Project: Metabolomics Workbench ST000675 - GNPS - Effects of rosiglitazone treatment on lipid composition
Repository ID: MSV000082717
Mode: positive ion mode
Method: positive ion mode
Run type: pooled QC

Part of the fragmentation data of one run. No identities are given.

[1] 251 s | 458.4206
88.1132	65
132.1440	13
299.2485	8
360.9537	4
458.4217	100

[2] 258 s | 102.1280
58.0678	10
60.0479	100
60.0847	15
74.0997	5
102.1296	90

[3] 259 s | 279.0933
98.9756	100
99.0001	9
149.0165	5
149.0268	31
158.9964	76
159.0298	80
201.0457	74
219.0156	34
219.0543	53

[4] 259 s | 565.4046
210.1427	100
283.2142	58
361.2493	44
419.2979	71

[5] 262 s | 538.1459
207.0320	80
209.0119	4
223.0637	97
281.0514	100
297.0797	27
299.0599	30
326.9650	5
415.0444	8
431.0711	16
503.0978	25
521.1209	66
538.1525	51

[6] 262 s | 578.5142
279.2303	8
280.2393	5
525.4634	6
525.4755	8
543.4724	38
561.4861	100
578.5129	51

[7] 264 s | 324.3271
86.0947	1
101.0637	1
180.0465	2
181.0934	2
222.1254	2
223.1031	7
279.0899	12
280.1737	4
282.1877	7
289.1605	4
324.3261	100

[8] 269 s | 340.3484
67.0546	4
83.0873	3
88.1109	4
97.1044	3
102.0966	4
207.2142	4
280.1976	5
323.3242	10
340.3483	100

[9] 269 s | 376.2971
256.9644	43
315.9616	23
316.0193	11
331.0087	12
341.3062	42
359.1447	12
359.2966	16
359.3127	27
376.2976	100

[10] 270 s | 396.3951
59.0654	100
95.0913	10
295.1920	18
351.3367	4
361.1208	4
379.3143	9
396.3920	90

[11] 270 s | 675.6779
184.0725	100
185.0750	25
186.0812	22
338.3463	39
615.1968	6
615.3998	6
675.6761	10

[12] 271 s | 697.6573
184.0738	51
360.3229	100
514.4711	17
580.5350	9
581.2447	91
582.5464	27
637.4103	38
638.4523	67
680.4116	10

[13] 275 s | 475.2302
92.0553	6
147.0187	4
243.1772	4
279.1181	4
361.0928	21
363.1042	6
417.1720	16
418.1701	30
419.1624	91
475.2278	100

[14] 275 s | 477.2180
193.0403	4
213.1654	6
215.1434	11
223.0522	15
271.2042	17
279.1138	24
305.0355	18
335.1776	57
361.0968	39
417.1587	100
477.2167	7

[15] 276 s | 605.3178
399.1393	5
549.1056	18
549.1328	23
605.3141	100

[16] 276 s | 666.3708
509.1854	12
565.2474	8
621.3112	100
666.3694	88

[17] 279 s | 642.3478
512.1950	8
513.1983	11
568.2621	8
569.2584	12
624.3268	7
625.3224	100
642.3492	20

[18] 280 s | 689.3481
69.0481	16
628.3060	6
629.3128	17
629.3240	3
629.3376	15
689.3455	100

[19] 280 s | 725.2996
624.3238	10
643.2958	100
684.2306	8
725.2996	32

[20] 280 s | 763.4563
143.1185	31
143.1543	100
616.2037	4
621.3158	9
643.2869	18
703.2990	33
763.4492	69

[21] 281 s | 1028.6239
565.2514	10
621.3080	100
638.3345	34
1028.6194	12

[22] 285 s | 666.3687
509.1868	11
565.2487	8
621.3120	100
666.3710	100

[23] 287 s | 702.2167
207.0308	7
223.0636	16
266.9965	12
281.0516	19
297.0834	8
315.0931	4
341.0184	27
355.0706	64
371.1017	58
429.0885	46
445.1189	41
519.1382	4
667.1704	10
702.2141	100

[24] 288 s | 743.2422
59.0616	6
123.0896	1
184.0820	2
639.1878	7
684.4865	11
743.2419	100

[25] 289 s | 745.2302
59.0610	18
125.1032	5
745.2401	100

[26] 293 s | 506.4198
88.1147	82
399.1313	15
433.1505	4
506.4200	100

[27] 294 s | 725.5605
101.1113	4
184.0737	36
643.2801	7
643.3177	3
666.4197	4
684.2340	13
725.5526	100

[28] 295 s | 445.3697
165.0817	5
165.0962	5
175.0810	4
188.1149	5
323.9127	6
341.0289	9
385.3436	6
399.3517	5
403.3569	7
417.3781	17
427.3700	7
428.3626	74
428.3889	5
445.3761	100

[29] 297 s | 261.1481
88.1113	10
98.9770	100
99.9781	21
139.9976	29
141.0068	10
159.0014	10
159.0392	17
159.9063	10
160.0012	15
160.0351	36
200.0322	8
201.0255	8
201.0596	15
242.9958	8

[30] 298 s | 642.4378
105.0683	11
119.0835	5
351.2545	9
385.2942	5
505.3560	5
625.3231	14
625.4108	100

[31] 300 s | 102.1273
58.0699	7
60.0484	72
60.0835	12
74.0999	5
102.1297	100

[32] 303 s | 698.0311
514.4595	77
515.4612	7
638.4532	100
639.4553	12

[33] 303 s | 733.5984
184.0730	31
675.5439	100
733.5969	16

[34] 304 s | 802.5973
184.0724	25
784.5864	100
802.5904	100

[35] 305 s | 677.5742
184.0736	100
185.0760	34
186.0782	17

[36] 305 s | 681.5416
59.0614	4
185.0764	4
468.4726	6
474.4757	7
492.4823	5
498.4877	54
509.1861	11
621.3173	45
622.3234	5
622.4843	100
639.3251	6
664.4476	6
664.4771	4

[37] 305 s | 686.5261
184.0754	42
262.0438	13
429.0868	12
514.4440	31
638.4564	5
645.3073	45
675.5349	100
675.5579	40
676.5264	21
686.5234	89

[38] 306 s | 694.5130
74.0999	6
474.4589	4
579.5383	100

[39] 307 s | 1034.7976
104.1102	5
414.2780	100
644.3077	37
644.3329	65
697.5200	26
930.5534	30
972.5229	46
974.4962	61
993.9048	31
1034.8062	16

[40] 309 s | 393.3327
71.0862	5
149.0236	98
150.0265	100
151.0291	50
167.0352	11
168.0368	11
169.0390	5
280.1634	5
281.1639	8
393.3332	96

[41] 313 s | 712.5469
184.0728	48
540.4744	35
664.4728	48
701.5622	100
712.5463	47

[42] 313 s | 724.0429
540.4753	88
541.4771	10
664.4694	100
665.4712	18
724.0352	6

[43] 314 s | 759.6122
184.0737	25
701.5597	100
759.6119	18

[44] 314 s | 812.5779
184.0742	27
754.5377	100
794.5702	10
794.6065	20
812.5687	29

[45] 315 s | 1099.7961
540.4582	3
664.4645	6
723.5215	11
723.5421	56
723.5653	6
1099.7970	100

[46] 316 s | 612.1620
207.0339	15
223.0634	28
265.0210	4
266.9987	9
281.0519	100
297.0834	56
299.0624	8
355.0714	87
371.1001	6
373.0831	7
595.1362	20
612.1649	67

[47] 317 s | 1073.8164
453.3300	5
540.4835	9
622.3406	12
664.4377	6
664.4697	41
675.4425	7
699.5440	7
723.5378	100
723.5617	56
724.5068	4
724.5496	9
1011.5536	5

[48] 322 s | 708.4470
59.0660	7
88.1140	100
184.0690	23
259.2057	26
488.4880	10
567.4405	19
617.1603	8
621.3363	24
621.3582	25
679.0039	8
691.3858	12
691.4069	12

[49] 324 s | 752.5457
132.1433	9
146.9813	8
184.0759	8
528.4830	13
547.4642	9
547.4906	23
569.4559	100
692.4980	10
693.4522	96
711.5753	16

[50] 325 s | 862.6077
184.0730	16
414.2818	7
804.5552	100
862.6135	26

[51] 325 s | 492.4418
165.0897	16
219.1402	7
307.1137	21
419.2298	4
429.3686	100
447.3400	4
475.2963	27
492.4376	74

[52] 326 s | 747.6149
184.0735	32
689.5582	100
747.6050	33

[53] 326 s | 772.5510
151.1150	1
184.0743	10
528.4936	1
655.4293	1
711.5308	3
712.5411	15
737.5055	6
768.5051	3
770.0826	3
772.5417	100

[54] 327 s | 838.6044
184.0724	15
753.5228	17
780.5519	100
820.6130	5
838.6045	26

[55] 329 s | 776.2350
223.0648	6
267.0008	8
281.0502	20
297.0810	6
341.0198	17
355.0696	43
371.1019	41
415.0374	4
429.0888	24
445.1201	25
503.1069	16
519.1388	5
741.1938	17
776.2324	100

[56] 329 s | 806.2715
184.0736	100
186.0782	14
468.1058	10
743.2078	9
752.5076	14

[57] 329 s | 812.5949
184.0728	15
752.5229	4
754.5374	100
812.5912	18

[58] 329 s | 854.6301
184.0738	20
391.2844	4
577.5165	2
709.4484	3
709.4820	2
753.5135	2
754.5533	3
794.4669	4
795.4539	2
810.4882	3
810.5167	4
836.6033	14
836.6348	6
854.6305	100

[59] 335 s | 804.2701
184.0732	38
203.1432	5
219.1744	100
220.1772	92
221.1804	32
621.4800	4
745.4693	5
786.5317	18
787.5351	19
804.2786	5

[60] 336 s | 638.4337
88.1130	9
223.0528	5
271.2092	5
279.1141	5
453.1247	10
509.1874	28
565.2465	17
621.3159	100
638.4366	32

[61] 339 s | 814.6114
184.0739	14
631.4719	5
755.4643	5
756.5540	100
814.6052	19

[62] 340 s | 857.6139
74.0985	6
184.0711	6
756.5460	12
756.5800	5
757.5520	3
813.4943	12
813.5180	7
857.6026	100

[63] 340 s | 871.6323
88.0755	19
88.1138	100
185.0764	12
619.4657	22
756.5344	18

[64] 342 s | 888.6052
184.0740	12
830.5696	100

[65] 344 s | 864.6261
184.0738	12
806.5709	100
864.6192	22

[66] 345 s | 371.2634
162.9480	19
222.0214	5
264.2695	5
362.2641	57
371.2686	100

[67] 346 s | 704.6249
125.0006	7
184.0729	100
185.0759	43
686.5687	11

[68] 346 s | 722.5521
86.0965	1
184.0696	4
264.2684	1
280.2616	2
346.0049	1
462.7997	2
502.4956	9
520.5078	7
682.4567	2
693.0153	10
722.5466	100

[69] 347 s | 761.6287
184.0734	24
703.5743	100
761.6253	15

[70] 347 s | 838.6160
184.0744	15
780.5520	100
820.6276	6
838.6067	21

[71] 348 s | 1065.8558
184.0733	13
666.4668	12
666.4940	14
703.5760	100
704.5773	9
725.5547	84
726.5670	6
782.5563	5
1065.8611	14

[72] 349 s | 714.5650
184.0729	23
542.4932	8
573.4878	100
666.4841	16
703.5764	36

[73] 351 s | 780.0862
184.0737	100
185.0847	4
186.0815	7
574.4767	8
595.4996	5
596.4717	27
597.4720	6
719.4686	5
720.4676	31
756.5461	11
757.5662	13
758.5200	6
758.5748	16
778.5621	4

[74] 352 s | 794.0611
184.0731	46
599.4987	7
621.4851	21
622.4797	5
706.5083	6
706.5408	24
745.4698	5
745.4894	5
746.4866	14
782.5682	100
783.5703	64

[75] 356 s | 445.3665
95.0873	4
123.0782	5
139.0773	11
165.0848	6
289.2810	8
307.3015	6
361.2807	2
385.2683	7
409.3513	4
417.3643	7
427.3499	14
428.3610	7
428.3838	9
445.3624	100

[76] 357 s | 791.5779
184.0730	19
369.3514	8
370.3554	7
732.5538	12
733.5576	100
754.5236	4

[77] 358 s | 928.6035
612.2619	5
625.5058	5
651.5370	100
752.5543	4
911.5635	20

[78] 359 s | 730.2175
184.0731	100
185.0751	8

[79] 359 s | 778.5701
184.0746	72
623.4959	24
637.5106	5
668.5186	19
669.5152	11
720.5423	20
727.5587	8
732.5530	100
733.5568	70

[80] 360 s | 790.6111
184.0732	19
369.3537	11
649.5256	6
732.5505	100
790.6131	11

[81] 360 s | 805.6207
184.0733	38
600.5121	2
622.4910	15
746.4453	8
746.4960	11
769.4643	3
782.5576	12
787.6174	3
805.6191	100

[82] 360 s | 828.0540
184.0726	6
623.5018	11
645.4878	94
769.4761	100
806.5731	36
828.0618	7

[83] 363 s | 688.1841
223.0640	8
225.0615	10
281.0509	8
282.0535	7
283.0472	10
343.0128	6
355.0714	28
356.0744	15
357.0697	30
371.1046	9
372.1109	5
373.0997	18
431.0757	8
688.1828	100

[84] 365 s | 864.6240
184.0738	13
522.5269	16
540.5343	40
806.5756	100
846.6122	6

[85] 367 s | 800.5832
184.0727	17
782.5691	30
783.5819	4
784.5913	5
800.5786	100

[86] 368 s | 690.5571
184.0729	50
549.4896	100

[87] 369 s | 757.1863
184.0741	100
185.0728	12

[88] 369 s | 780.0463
184.0749	45
597.4851	6
721.4777	8
758.5667	57
758.6059	5
759.5696	100
760.5803	25
760.6295	8

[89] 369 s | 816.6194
184.0737	15
758.5685	100
816.6182	16

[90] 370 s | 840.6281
184.0721	12
782.5703	100

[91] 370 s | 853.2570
283.0382	7
343.0168	9
355.0728	10
356.0723	38
357.0777	16
371.1068	9
372.0995	22
373.1003	8
446.1193	12
447.1132	9
448.1212	6
596.1764	7
818.2134	11
853.2592	100
